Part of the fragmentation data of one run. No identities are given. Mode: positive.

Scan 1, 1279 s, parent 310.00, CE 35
#M/Z;Relative intensity
201.92;15
203.92;22
244.01;30
245.00;23
245.99;70
246.94;19
267.90;62
280.91;15
281.90;100
282.85;12

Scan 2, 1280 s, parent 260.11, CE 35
#M/Z;Relative intensity
97.88;100
98.94;7
139.93;3
217.85;2
218.05;2
218.75;2
219.78;1
241.98;36
242.96;4
253.60;1

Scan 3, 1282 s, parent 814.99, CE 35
#M/Z;Relative intensity
241.95;9
343.78;13
344.03;11
345.83;16
437.90;76
438.86;14
439.89;100
441.83;22
531.79;10
533.88;13

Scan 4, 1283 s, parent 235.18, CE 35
#M/Z;Relative intensity
85.94;100
86.92;5
193.81;2

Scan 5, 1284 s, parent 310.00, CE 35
#M/Z;Relative intensity
201.99;11
203.90;24
243.99;29
245.00;17
245.99;63
246.96;14
267.83;58
281.00;12
281.91;100
282.91;12

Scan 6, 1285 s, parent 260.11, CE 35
#M/Z;Relative intensity
97.95;100
98.95;7
139.96;4
184.96;1
216.87;1
217.78;1
218.75;2
239.44;1
242.04;38
243.07;6

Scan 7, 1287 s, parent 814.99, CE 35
#M/Z;Relative intensity
241.95;11
343.86;14
345.90;20
437.83;86
438.87;17
439.82;100
441.94;25
531.87;12
533.79;14
533.98;14

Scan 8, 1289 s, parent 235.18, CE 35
#M/Z;Relative intensity
85.96;100
86.97;6
193.71;1
194.81;1

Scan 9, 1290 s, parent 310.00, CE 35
#M/Z;Relative intensity
201.99;11
203.89;26
243.99;35
245.01;20
246.00;73
247.01;17
267.90;67
280.90;13
281.91;100
282.82;12

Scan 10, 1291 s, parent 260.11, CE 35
#M/Z;Relative intensity
97.84;100
98.92;9
139.86;3
140.02;4
217.86;2
218.77;2
240.94;1
242.00;39
243.02;8
247.27;1

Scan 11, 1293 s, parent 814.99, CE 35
#M/Z;Relative intensity
241.99;10
343.83;17
345.91;17
437.89;98
438.86;15
439.85;100
440.72;10
440.94;9
441.83;28
533.86;15

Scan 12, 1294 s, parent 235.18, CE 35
#M/Z;Relative intensity
85.96;100
86.94;6
193.80;1
194.76;1

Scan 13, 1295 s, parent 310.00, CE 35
#M/Z;Relative intensity
203.91;21
208.94;11
244.00;24
245.01;18
246.00;55
246.97;18
267.83;56
280.96;11
281.89;100
282.89;13

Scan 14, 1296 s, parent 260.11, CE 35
#M/Z;Relative intensity
97.94;100
98.88;5
139.95;3
217.86;2
218.78;2
241.96;31
242.97;9

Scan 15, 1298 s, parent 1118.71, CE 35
#M/Z;Relative intensity
810.81;27
810.99;23
911.36;20
945.09;32
1009.77;19
1056.54;26
1087.20;19
1091.91;24
1101.19;90
1101.41;100

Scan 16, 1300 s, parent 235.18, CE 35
#M/Z;Relative intensity
85.96;100
86.97;6
194.79;1

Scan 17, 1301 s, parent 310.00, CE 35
#M/Z;Relative intensity
201.85;13
203.91;24
243.91;30
244.95;18
246.00;55
247.00;17
267.86;52
280.99;12
281.92;100
282.96;11

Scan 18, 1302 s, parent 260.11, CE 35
#M/Z;Relative intensity
97.91;100
98.95;5
139.96;3
185.01;1
216.81;1
238.54;1
241.00;1
242.04;35
243.08;8

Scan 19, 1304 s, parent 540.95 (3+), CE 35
#M/Z;Relative intensity
491.25;15
497.55;6
509.57;19
525.37;8
525.55;7
525.79;8
680.28;6
736.35;100
736.73;90
737.26;40

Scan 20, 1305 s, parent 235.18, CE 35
#M/Z;Relative intensity
85.95;100
86.95;5

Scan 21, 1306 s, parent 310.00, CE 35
#M/Z;Relative intensity
201.90;14
203.90;24
243.93;29
244.99;18
245.99;68
246.92;18
267.87;70
280.87;18
281.86;100
282.85;10

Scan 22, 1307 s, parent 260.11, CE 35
#M/Z;Relative intensity
97.94;100
98.96;7
139.99;3
184.92;1
217.90;2
218.80;2
239.85;1
241.07;2
242.00;32
242.96;6

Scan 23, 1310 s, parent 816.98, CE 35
#M/Z;Relative intensity
343.95;10
345.90;16
437.90;43
438.82;12
439.81;100
440.87;12
441.86;42
457.52;8
531.89;7
533.88;15

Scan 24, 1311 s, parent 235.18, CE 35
#M/Z;Relative intensity
85.92;100
86.96;5
194.91;2

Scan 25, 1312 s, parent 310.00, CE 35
#M/Z;Relative intensity
201.99;12
203.91;21
244.00;33
244.98;18
246.00;66
246.97;15
267.83;67
280.90;13
281.90;100
282.88;12

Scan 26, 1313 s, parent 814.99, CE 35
#M/Z;Relative intensity
241.91;14
343.92;18
345.82;19
437.87;88
438.89;14
439.90;100
440.85;8
441.84;22
531.81;13
533.81;14

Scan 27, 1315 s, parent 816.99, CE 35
#M/Z;Relative intensity
241.97;8
343.81;13
345.91;15
347.93;9
437.83;56
438.83;12
439.86;100
440.86;17
441.87;44
533.84;20

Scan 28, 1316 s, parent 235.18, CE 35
#M/Z;Relative intensity
85.96;100
86.91;5
193.72;2
194.81;1

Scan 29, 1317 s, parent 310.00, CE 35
#M/Z;Relative intensity
201.87;15
203.94;27
243.95;29
244.98;18
245.99;59
247.01;16
267.83;67
280.95;10
281.92;100
282.94;13

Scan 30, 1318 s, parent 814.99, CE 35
#M/Z;Relative intensity
241.93;13
343.92;18
345.88;15
437.87;82
438.91;14
439.91;100
441.84;20
457.54;11
533.88;12
619.03;9

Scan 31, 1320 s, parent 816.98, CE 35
#M/Z;Relative intensity
241.95;11
343.84;13
345.87;15
437.87;40
438.79;10
439.87;100
440.93;17
441.90;47
457.40;9
533.84;18

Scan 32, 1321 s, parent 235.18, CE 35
#M/Z;Relative intensity
85.90;100
86.89;6
194.86;2

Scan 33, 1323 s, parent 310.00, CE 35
#M/Z;Relative intensity
201.88;16
203.87;24
243.98;31
244.98;21
245.90;75
246.93;14
267.82;69
280.91;11
281.90;100
282.94;10

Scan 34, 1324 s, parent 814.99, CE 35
#M/Z;Relative intensity
241.95;12
343.82;17
345.90;14
437.93;100
438.92;16
439.91;99
440.91;13
441.84;21
531.90;18
533.89;11

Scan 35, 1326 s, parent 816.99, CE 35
#M/Z;Relative intensity
343.83;11
345.86;20
347.82;9
437.92;41
438.90;11
439.86;100
440.86;20
441.82;45
533.84;9
535.90;9

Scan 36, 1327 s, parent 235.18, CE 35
#M/Z;Relative intensity
85.90;100
86.88;6
194.87;2
213.37;1

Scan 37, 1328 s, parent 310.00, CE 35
#M/Z;Relative intensity
201.78;9
203.99;17
243.90;28
245.00;17
245.99;59
246.97;18
267.79;50
280.96;14
281.91;100
282.92;10

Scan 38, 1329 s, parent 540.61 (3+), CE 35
#M/Z;Relative intensity
491.18;18
491.75;7
497.87;10
509.55;8
509.72;8
525.48;10
736.38;100
736.67;88
737.29;32
737.76;8

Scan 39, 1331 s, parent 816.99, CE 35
#M/Z;Relative intensity
343.89;7
345.74;10
345.94;11
437.89;36
438.93;9
439.90;100
440.84;19
441.83;39
533.79;12
534.00;12

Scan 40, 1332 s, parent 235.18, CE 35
#M/Z;Relative intensity
85.91;100
86.93;6
193.78;1

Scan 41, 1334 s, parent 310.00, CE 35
#M/Z;Relative intensity
201.91;13
203.87;27
243.99;28
245.00;19
245.95;68
246.94;15
267.82;57
280.94;12
281.87;100
282.83;11

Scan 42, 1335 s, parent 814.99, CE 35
#M/Z;Relative intensity
343.87;20
345.86;15
437.94;83
438.74;10
438.91;11
439.89;100
440.79;11
441.82;20
531.95;11
533.90;15

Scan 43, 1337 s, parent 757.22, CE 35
#M/Z;Relative intensity
270.55;4
271.02;93
272.01;7
281.10;2
432.96;100
433.99;16
585.80;2
594.92;40
595.91;8
599.28;2

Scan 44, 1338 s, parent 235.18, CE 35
#M/Z;Relative intensity
85.96;100
86.93;6
195.00;1

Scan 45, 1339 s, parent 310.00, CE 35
#M/Z;Relative intensity
174.82;11
203.85;26
243.95;32
245.00;17
245.99;58
246.96;18
267.90;73
280.95;14
281.89;100
282.91;10

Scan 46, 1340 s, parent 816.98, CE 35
#M/Z;Relative intensity
343.89;11
345.84;18
347.83;8
437.87;46
439.88;100
440.95;21
441.91;58
457.64;7
533.88;14
535.91;9

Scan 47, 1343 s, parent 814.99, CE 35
#M/Z;Relative intensity
242.05;10
343.77;19
345.83;24
437.90;93
438.83;21
439.79;100
440.85;14
441.82;31
455.42;10
533.83;18

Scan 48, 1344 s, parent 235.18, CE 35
#M/Z;Relative intensity
85.95;100
86.95;6
193.73;1
194.89;1

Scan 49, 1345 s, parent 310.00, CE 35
#M/Z;Relative intensity
201.84;13
203.95;27
243.95;32
244.99;24
245.99;68
246.97;16
267.89;61
280.98;16
281.92;100
282.87;14

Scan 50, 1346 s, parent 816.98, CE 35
#M/Z;Relative intensity
343.86;10
345.83;14
437.92;42
438.94;7
439.83;100
440.79;12
440.99;12
441.82;39
531.82;7
533.81;9

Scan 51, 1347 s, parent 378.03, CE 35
#M/Z;Relative intensity
307.90;5
308.91;15
309.87;100
310.87;11

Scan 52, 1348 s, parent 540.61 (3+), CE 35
#M/Z;Relative intensity
491.26;18
509.28;5
509.50;7
509.85;11
525.46;6
525.76;6
626.26;6
736.23;100
736.77;72
737.22;30

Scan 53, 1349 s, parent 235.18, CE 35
#M/Z;Relative intensity
85.95;100
86.95;5

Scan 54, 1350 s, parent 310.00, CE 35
#M/Z;Relative intensity
201.96;13
203.91;28
243.98;36
245.03;23
246.00;70
246.99;20
267.89;63
280.88;11
281.90;100
282.92;12

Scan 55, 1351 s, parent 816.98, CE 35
#M/Z;Relative intensity
241.95;8
343.86;8
345.86;17
347.80;8
437.91;37
438.87;9
439.86;100
440.92;17
441.91;40
533.88;15

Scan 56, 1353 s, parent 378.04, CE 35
#M/Z;Relative intensity
307.71;3
307.95;3
308.87;12
309.87;100
310.86;10

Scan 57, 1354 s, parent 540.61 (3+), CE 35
#M/Z;Relative intensity
482.10;5
491.29;15
497.71;10
509.59;13
525.33;7
526.06;4
680.19;4
736.35;100
736.73;91
737.16;34

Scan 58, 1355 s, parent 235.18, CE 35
#M/Z;Relative intensity
85.96;100
86.96;4

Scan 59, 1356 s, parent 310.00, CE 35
#M/Z;Relative intensity
201.91;13
203.91;24
243.91;28
244.92;18
246.00;69
246.99;17
267.82;55
280.91;13
281.92;100
282.94;14

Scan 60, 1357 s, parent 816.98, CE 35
#M/Z;Relative intensity
241.95;8
343.88;10
345.88;15
347.87;10
437.87;38
438.85;8
439.82;100
440.86;14
441.90;41
533.88;15

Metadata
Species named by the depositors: Lotus japonicus
Instrument: LTQ-FT (Thermo Fisher Scientific)
Sample: tissue: leaf; ecotype: MG-20; organism: Lotus japonicus
Dataset: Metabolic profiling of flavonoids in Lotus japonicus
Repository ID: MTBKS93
